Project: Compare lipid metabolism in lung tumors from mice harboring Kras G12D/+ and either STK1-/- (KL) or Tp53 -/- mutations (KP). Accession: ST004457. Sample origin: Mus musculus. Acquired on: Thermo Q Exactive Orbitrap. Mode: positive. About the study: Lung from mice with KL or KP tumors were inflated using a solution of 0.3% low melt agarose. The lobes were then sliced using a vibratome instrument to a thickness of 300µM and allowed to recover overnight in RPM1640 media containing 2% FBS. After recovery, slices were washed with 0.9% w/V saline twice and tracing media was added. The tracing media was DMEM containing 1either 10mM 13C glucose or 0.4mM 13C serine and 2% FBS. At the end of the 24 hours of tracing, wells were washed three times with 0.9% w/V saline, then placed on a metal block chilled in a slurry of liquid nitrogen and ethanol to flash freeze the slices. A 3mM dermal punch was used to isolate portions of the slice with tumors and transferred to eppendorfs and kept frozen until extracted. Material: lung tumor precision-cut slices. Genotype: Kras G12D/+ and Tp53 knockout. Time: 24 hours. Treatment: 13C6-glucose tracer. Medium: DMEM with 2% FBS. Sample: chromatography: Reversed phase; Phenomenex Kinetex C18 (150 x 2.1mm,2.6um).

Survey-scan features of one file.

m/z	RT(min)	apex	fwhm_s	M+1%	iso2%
578.523	15.90	7.4e5	6	-	-
899.711	15.91	1.2e6	10	-	-
804.744	15.91	9.1e5	8	-	-
652.624	15.91	6.3e5	10	54	-
960.860	15.91	6.2e5	6	38	-
854.759	15.94	5.0e6	52	67	-
934.783	15.94	4.5e6	27	57	18
752.719	15.94	9.2e5	21	-	-
950.720	15.94	8.4e5	7	-	-
950.756	15.96	1.0e6	21	59	-
860.770	15.96	1.0e6	16	-	-
958.791	15.96	7.5e5	17	-	-
819.780	15.96	6.9e5	29	-	-
981.789	15.99	1.2e6	21	-	-
1733.554	15.99	6.3e5	18	-	-
887.789	16.00	4.5e6	26	-	-
886.822	16.00	3.4e6	25	-	-
899.766	16.00	2.8e6	14	42	-
720.650	16.00	1.6e6	8	-	-
1499.994	16.00	9.0e5	8	-	-
856.736	16.00	1.9e6	18	-	-
862.786	16.00	1.1e6	12	-	-
861.814	16.00	7.2e5	9	-	-
723.660	16.00	6.5e5	6	-	-
509.493	16.01	7.5e5	5	-	-
879.784	16.02	2.3e6	15	-	-
892.798	16.02	9.3e5	11	-	-
721.654	16.02	8.9e5	7	-	-
998.729	16.02	7.4e5	8	-	-
627.535	16.03	1.3e6	13	-	-
926.723	16.03	1.1e6	4	-	-
1495.038	16.04	1.9e6	9	102	71
888.792	16.04	1.9e6	17	45	104
869.700	16.05	5.9e6	17	-	-
873.755	16.05	5.3e6	12	20	20
870.745	16.05	4.8e6	17	-	-
666.676	16.05	3.0e6	7	48	-
1679.508	16.05	2.9e6	13	125	-
1478.012	16.05	1.5e6	8	94	44
838.814	16.05	1.4e6	29	-	-
1500.997	16.05	1.0e6	8	-	-
1682.518	16.05	9.2e5	12	-	-
920.828	16.05	8.5e5	18	-	-
1734.557	16.05	7.7e5	11	-	-
874.698	16.05	7.3e5	19	-	-
1757.554	16.05	7.3e5	19	-	-
939.820	16.05	6.8e5	29	-	-
1760.564	16.05	6.7e5	13	-	-
980.775	16.05	6.5e5	4	-	-
887.825	16.06	2.2e6	27	35	-
878.780	16.07	3.8e6	18	-	-
716.618	16.07	7.5e5	6	-	-
863.789	16.07	6.6e5	10	-	-
876.704	16.07	1.7e6	16	54	22
982.792	16.07	9.4e5	26	-	-
863.821	16.07	8.7e5	16	59	71
1762.509	16.07	6.4e5	10	-	-
575.503	16.08	7.0e6	18	-	-
881.781	16.08	7.1e5	14	-	-
870.703	16.09	3.0e6	20	-	-
1681.515	16.09	2.3e6	13	-	-
1684.464	16.09	1.6e6	15	112	-
933.780	16.09	1.6e6	30	-	-
873.694	16.09	1.4e6	13	-	-
877.768	16.09	9.3e5	12	-	-
857.740	16.09	8.0e5	21	-	-
749.548	16.09	7.3e5	8	-	-
699.596	16.10	1.5e6	7	57	-
744.593	16.11	6.2e6	7	57	18
727.566	16.12	4.7e6	8	56	20
576.507	16.12	2.9e6	18	-	-
830.724	16.12	1.0e6	17	-	-
994.330	16.12	8.1e5	7	94	82
860.808	16.12	7.4e5	4	-	-
810.755	16.13	9.6e5	16	52	-
1758.557	16.13	8.3e5	15	-	-
876.764	16.14	6.2e5	13	-	-
836.808	16.15	6.8e6	33	58	-
1736.564	16.15	6.8e5	10	-	-
1763.513	16.15	6.5e5	18	-	-
831.727	16.15	6.4e5	9	-	-
947.746	16.17	1.4e6	15	71	-
1510.418	16.17	6.8e5	4	-	-
931.772	16.18	5.8e6	32	67	-
933.731	16.18	1.8e6	14	73	-
833.734	16.18	1.2e6	12	-	-
671.503	16.18	8.9e5	15	-	-
1531.396	16.18	8.3e5	7	-	-
911.866	16.18	6.4e5	12	-	-
968.840	16.18	6.2e5	15	-	-
700.658	16.19	2.9e6	9	67	12
936.802	16.19	1.8e6	24	-	-
940.832	16.19	6.9e5	16	-	-
642.655	16.19	6.4e5	6	-	-
836.773	16.20	2.0e6	14	41	-
1005.859	16.20	1.6e6	35	61	-
883.749	16.20	9.1e5	20	-	-
630.618	16.21	9.2e5	25	-	-
1532.399	16.21	8.2e5	8	-	-
912.791	16.22	1.3e6	25	39	-
682.689	16.22	9.1e5	7	43	-
916.864	16.22	6.6e5	21	-	-
663.675	16.23	1.1e6	7	-	-
998.790	16.23	8.5e5	12	-	-
884.754	16.23	6.9e5	13	-	-
1007.865	16.23	6.7e5	23	-	-
631.622	16.23	6.4e5	19	-	-
1042.786	16.23	6.2e5	10	-	-
884.808	16.24	1.5e6	26	-	-
1001.739	16.24	9.5e5	13	-	-
935.824	16.24	9.3e5	18	-	-
997.727	16.27	7.8e5	13	-	-
917.867	16.27	7.2e5	26	-	-
994.777	16.28	3.2e6	23	-	-
909.839	16.28	2.5e6	19	-	-
636.665	16.28	2.5e6	7	44	-
937.806	16.28	1.7e6	20	-	-
1445.023	16.28	1.5e6	15	78	-
1427.996	16.28	1.3e6	11	82	-
570.525	16.28	1.1e6	6	38	-
914.857	16.28	8.2e5	12	-	-
704.692	16.28	1.8e6	7	39	-
926.722	16.28	1.7e6	18	-	-
1000.736	16.28	1.7e6	9	-	-
915.860	16.28	9.1e5	34	-	-
1449.978	16.28	8.0e5	14	-	-
638.672	16.28	7.8e5	6	-	-
923.710	16.29	1.6e6	18	-	-
553.498	16.29	6.2e5	4	-	-
961.832	16.30	1.0e6	16	-	-
920.761	16.31	6.1e6	27	-	-
934.821	16.31	1.7e6	20	-	-
927.723	16.31	1.0e6	20	-	-
909.781	16.32	1.2e6	6	-	-
924.714	16.32	9.6e5	14	-	-
686.681	16.32	8.4e5	8	68	-
1447.030	16.32	7.0e5	9	-	-
958.822	16.34	4.1e6	23	-	-
924.775	16.34	9.6e5	20	-	-
908.836	16.35	6.9e6	41	-	-
943.758	16.35	4.5e6	12	-	-
853.769	16.35	1.5e6	12	-	-
849.695	16.35	3.1e6	15	67	-
563.540	16.35	2.3e6	54	-	-
712.603	16.35	7.4e5	27	62	-
852.704	16.36	1.9e6	15	-	-
875.731	16.36	1.4e6	13	-	-
913.854	16.36	7.4e5	10	-	-
855.779	16.36	7.2e5	7	-	-
684.614	16.36	7.1e5	12	-	-
942.755	16.37	6.7e6	13	-	-
849.756	16.37	6.7e6	11	34	29
959.825	16.37	3.0e6	21	47	-
941.808	16.37	2.4e6	13	73	-
857.783	16.37	1.3e6	11	-	-
856.780	16.37	9.3e5	9	-	-
950.721	16.37	9.0e5	12	76	-
947.771	16.38	3.1e6	12	-	-
813.685	16.38	1.0e6	8	-	-
605.551	16.38	8.1e5	46	-	-
810.737	16.39	1.6e6	12	-	-
807.727	16.39	1.5e6	15	45	-
852.765	16.40	1.4e6	10	-	-
865.668	16.40	8.8e5	15	-	-
589.517	16.40	8.5e5	7	41	-
969.732	16.41	1.1e6	24	82	-
853.707	16.41	1.1e6	12	-	-
982.822	16.41	1.0e6	17	-	-
876.733	16.41	6.3e5	16	-	-
1454.012	16.41	2.8e6	11	-	-
806.723	16.41	2.5e6	17	-	-
882.756	16.41	7.5e5	9	-	-
874.728	16.42	2.4e6	18	-	-
909.859	16.42	1.4e6	37	-	-
811.740	16.42	7.1e5	15	-	-
877.736	16.42	6.7e5	11	-	-
911.821	16.43	6.0e6	32	40	-
983.826	16.43	9.8e5	8	46	-
797.805	16.43	7.8e5	13	-	-
781.751	16.44	3.0e6	13	54	-
809.733	16.44	2.6e6	15	-	-
1473.045	16.44	1.8e6	12	36	-
1475.994	16.44	1.4e6	13	110	60
794.795	16.44	7.5e5	12	-	-
1789.530	16.44	7.2e5	14	-	-
601.519	16.45	4.7e6	13	41	10
998.817	16.45	4.2e6	32	69	28
920.719	16.45	3.2e6	25	-	-
776.734	16.45	2.2e6	12	-	-
785.765	16.45	1.9e6	10	58	-
791.785	16.45	1.9e6	13	49	-
864.750	16.45	1.4e6	27	-	-
784.761	16.45	1.3e6	13	-	-
788.775	16.45	1.1e6	10	-	-
790.782	16.45	1.1e6	10	-	-
565.556	16.45	6.9e5	17	-	-
769.711	16.46	4.9e6	12	-	-
779.745	16.46	3.2e6	12	-	-
1455.015	16.46	2.4e6	12	53	26
910.861	16.46	1.1e6	26	-	-
